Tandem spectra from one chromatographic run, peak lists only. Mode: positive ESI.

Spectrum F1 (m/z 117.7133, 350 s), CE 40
58.0655 (784), 59.0733 (999)

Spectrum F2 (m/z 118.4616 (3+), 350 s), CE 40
56.1835 (61), 58.0655 (741), 59.0733 (999), 60.5635 (65), 70.8596 (59), 79.7094 (56), 122.0158 (75), 123.0373 (60), 186.7934 (74), 210.3386 (62), 228.4767 (64), 280.9692 (68)

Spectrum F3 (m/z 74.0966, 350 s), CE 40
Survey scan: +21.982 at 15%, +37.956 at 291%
57.0451 (5), 74.0966 (999)

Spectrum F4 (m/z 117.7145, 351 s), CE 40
58.0654 (758), 59.0733 (999)

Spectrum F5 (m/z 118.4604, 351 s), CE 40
58.0655 (812), 59.0733 (999)

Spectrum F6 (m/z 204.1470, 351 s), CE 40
60.0811 (117), 85.0286 (999), 144.1021 (29), 145.0500 (132)

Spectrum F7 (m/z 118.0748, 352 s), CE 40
58.0655 (775), 59.0733 (999)

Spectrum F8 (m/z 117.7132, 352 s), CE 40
58.0655 (766), 59.0733 (999)

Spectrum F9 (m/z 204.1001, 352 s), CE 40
60.0811 (109), 85.0287 (999), 144.1026 (36), 145.0500 (124)

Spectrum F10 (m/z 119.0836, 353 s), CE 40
58.0655 (495), 59.0689 (649), 59.0734 (649), 60.0704 (129), 60.0767 (999)

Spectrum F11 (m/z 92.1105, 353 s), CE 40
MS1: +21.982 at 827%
78.8916 (514), 85.2409 (479), 92.1104 (999)

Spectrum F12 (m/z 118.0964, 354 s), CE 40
58.0655 (766), 59.0733 (999)

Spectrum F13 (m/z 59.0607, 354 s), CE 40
56.7857 (19), 59.0607 (999)

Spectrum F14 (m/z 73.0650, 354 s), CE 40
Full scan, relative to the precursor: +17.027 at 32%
61.3165 (65), 73.0650 (999)

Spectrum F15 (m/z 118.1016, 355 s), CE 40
58.0655 (992), 59.0733 (999)

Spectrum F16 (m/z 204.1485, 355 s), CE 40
60.0811 (104), 85.0286 (999), 144.1023 (33), 145.0499 (113)

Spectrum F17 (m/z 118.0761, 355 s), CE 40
58.0655 (799), 59.0733 (999)

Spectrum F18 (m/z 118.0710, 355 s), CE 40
58.0655 (904), 59.0733 (999)

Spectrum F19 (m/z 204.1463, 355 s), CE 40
60.0812 (120), 85.0287 (999), 144.1026 (32), 145.0499 (135)

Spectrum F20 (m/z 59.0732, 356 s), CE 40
51.1793 (945), 53.0001 (999)

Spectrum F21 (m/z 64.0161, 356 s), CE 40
51.9787 (978), 62.1787 (999)

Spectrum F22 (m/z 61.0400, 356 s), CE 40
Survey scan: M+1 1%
61.0400 (999)

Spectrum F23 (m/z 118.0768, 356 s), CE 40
58.0655 (688), 59.0373 (30), 59.0733 (999), 66.9458 (32), 110.8960 (36)

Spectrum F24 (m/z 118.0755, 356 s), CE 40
58.0655 (800), 59.0733 (999), 67.9475 (38), 85.9629 (33), 88.9841 (36)

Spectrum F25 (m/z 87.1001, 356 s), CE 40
61.0215 (377), 70.0654 (948), 87.0999 (999)

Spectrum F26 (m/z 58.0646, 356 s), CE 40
58.0655 (999)

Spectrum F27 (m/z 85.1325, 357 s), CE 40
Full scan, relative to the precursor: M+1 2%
57.0340 (27), 66.1157 (488), 68.1297 (999), 78.1249 (11), 79.2476 (11), 85.1324 (578)

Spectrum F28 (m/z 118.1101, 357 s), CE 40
50.9189 (47), 58.0655 (820), 59.0733 (999)

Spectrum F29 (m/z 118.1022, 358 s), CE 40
58.0655 (772), 59.0733 (999)

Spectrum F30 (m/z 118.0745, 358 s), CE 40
55.9474 (38), 58.0655 (738), 59.0733 (999), 65.9012 (35)

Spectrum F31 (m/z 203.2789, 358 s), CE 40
60.0811 (121), 85.0286 (999), 144.1023 (46), 145.0499 (151)

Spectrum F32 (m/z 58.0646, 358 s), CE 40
52.5676 (41), 53.3435 (45), 58.0655 (999)

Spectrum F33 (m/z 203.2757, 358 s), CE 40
60.0811 (125), 85.0286 (999), 144.1023 (44), 145.0499 (164)

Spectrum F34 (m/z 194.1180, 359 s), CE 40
56.0498 (28), 58.0656 (29), 59.0495 (35), 70.0652 (36), 71.0733 (170), 72.0810 (999), 84.0808 (27), 89.0601 (24), 91.0542 (11), 98.0968 (16), 107.0493 (15), 118.0868 (14), 119.0901 (15), 123.0114 (412), 135.0446 (89), 147.0809 (105), 148.1114 (16), 194.1150 (147)

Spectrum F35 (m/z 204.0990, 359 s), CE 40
60.0811 (121), 85.0287 (999), 144.1020 (34), 145.0499 (115)

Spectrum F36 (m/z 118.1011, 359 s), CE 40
58.0655 (851), 59.0733 (999)

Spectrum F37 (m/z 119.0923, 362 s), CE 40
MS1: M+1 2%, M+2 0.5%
51.0599 (5), 58.0655 (50), 59.0689 (73), 59.0734 (73), 60.0705 (19), 60.0767 (95), 119.0902 (999)

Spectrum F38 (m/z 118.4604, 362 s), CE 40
58.0655 (992), 59.0733 (999), 102.9847 (42)

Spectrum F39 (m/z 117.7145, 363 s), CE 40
58.0654 (755), 59.0733 (999)

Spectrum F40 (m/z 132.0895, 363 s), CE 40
84.8961 (87), 86.0967 (999), 103.2826 (91)

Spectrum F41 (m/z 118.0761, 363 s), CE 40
58.0655 (835), 59.0733 (999)

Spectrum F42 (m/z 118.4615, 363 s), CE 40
58.0656 (926), 59.0733 (999)

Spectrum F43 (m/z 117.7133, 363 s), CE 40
58.0655 (698), 59.0733 (999)

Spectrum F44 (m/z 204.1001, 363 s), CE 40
60.0811 (103), 85.0287 (999), 144.1026 (32), 145.0499 (120)

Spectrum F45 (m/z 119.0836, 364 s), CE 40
58.0655 (585), 59.0689 (671), 59.0733 (712), 60.0704 (125), 60.0766 (999), 61.9031 (58)

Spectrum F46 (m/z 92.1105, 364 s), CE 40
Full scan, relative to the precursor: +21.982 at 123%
52.7737 (120), 55.7560 (124), 60.6428 (149), 79.1593 (154), 89.2950 (132), 92.1105 (999)

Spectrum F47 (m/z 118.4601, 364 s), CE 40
58.0655 (849), 59.0732 (999), 60.9940 (39), 71.8926 (42)

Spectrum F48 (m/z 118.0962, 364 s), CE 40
58.0655 (884), 59.0733 (999)

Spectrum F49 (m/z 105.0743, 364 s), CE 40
77.0385 (539), 95.0494 (999)

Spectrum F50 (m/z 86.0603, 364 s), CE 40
69.0702 (394), 86.0601 (999)

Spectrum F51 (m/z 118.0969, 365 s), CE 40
58.0655 (949), 59.0733 (999)

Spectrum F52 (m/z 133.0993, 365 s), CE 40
76.2700 (117), 86.0967 (219), 87.1000 (999), 115.5669 (99)

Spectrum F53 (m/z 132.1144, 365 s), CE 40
60.4680 (69), 64.9094 (75), 84.8767 (79), 86.0966 (999), 103.4470 (90), 122.8005 (89)

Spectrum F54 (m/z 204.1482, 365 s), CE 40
60.0811 (106), 85.0286 (999), 144.1024 (36), 145.0499 (133)

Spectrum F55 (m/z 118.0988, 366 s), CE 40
58.0654 (725), 59.0733 (999)

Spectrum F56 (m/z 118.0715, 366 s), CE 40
58.0655 (831), 59.0733 (999)

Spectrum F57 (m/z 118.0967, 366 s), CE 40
58.0655 (832), 59.0733 (999), 110.1317 (36)

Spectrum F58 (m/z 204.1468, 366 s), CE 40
60.0811 (106), 85.0286 (999), 144.1020 (33), 145.0500 (119)

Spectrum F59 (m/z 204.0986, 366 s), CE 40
60.0811 (116), 85.0287 (999), 144.1025 (40), 145.0499 (143)

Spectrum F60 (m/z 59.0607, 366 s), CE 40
58.0655 (392), 59.0607 (999)

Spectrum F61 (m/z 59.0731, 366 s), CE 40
56.1298 (999)

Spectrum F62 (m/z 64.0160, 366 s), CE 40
55.1981 (999)

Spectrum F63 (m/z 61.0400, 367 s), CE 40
60.2956 (12), 61.0400 (999)

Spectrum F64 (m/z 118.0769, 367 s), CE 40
58.0655 (719), 59.0733 (999)

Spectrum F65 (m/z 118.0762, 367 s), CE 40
58.0655 (758), 59.0733 (999)

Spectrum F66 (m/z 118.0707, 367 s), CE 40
58.0655 (830), 59.0733 (999)

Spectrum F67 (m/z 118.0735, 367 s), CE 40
58.0655 (736), 59.0733 (999)

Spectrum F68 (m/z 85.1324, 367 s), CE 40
57.0340 (77), 66.1156 (460), 66.4680 (27), 68.1297 (999), 85.1325 (618)

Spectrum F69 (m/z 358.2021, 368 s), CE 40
91.0546 (802), 149.0240 (487), 149.1253 (326), 223.2111 (331), 227.8719 (360), 304.2226 (525), 313.1755 (999)

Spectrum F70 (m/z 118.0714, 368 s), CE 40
58.0655 (712), 59.0733 (999)

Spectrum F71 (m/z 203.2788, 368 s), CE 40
60.0811 (132), 85.0286 (999), 144.1023 (48), 145.0499 (192)

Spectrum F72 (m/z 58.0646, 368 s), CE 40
57.3571 (60), 58.0655 (999)

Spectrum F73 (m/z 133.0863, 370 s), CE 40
50.9266 (107), 57.7131 (110), 59.7711 (113), 86.0967 (237), 87.1000 (999), 91.3992 (110)

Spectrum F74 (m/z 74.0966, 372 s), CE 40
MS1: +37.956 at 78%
56.0498 (8), 74.0966 (999)

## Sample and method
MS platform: Thermo Q Exactive HF-X Orbitrap
Preparation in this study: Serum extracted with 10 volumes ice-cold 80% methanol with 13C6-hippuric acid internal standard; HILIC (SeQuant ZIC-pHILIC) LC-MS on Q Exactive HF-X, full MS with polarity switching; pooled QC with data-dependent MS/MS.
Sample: run type: pooled QC; method: positive ion data-dependent MS/MS; material: Blood (serum); chromatography: HILIC; SeQuant ZIC- pHILIC (150 x 2.1mm,5um)
Title: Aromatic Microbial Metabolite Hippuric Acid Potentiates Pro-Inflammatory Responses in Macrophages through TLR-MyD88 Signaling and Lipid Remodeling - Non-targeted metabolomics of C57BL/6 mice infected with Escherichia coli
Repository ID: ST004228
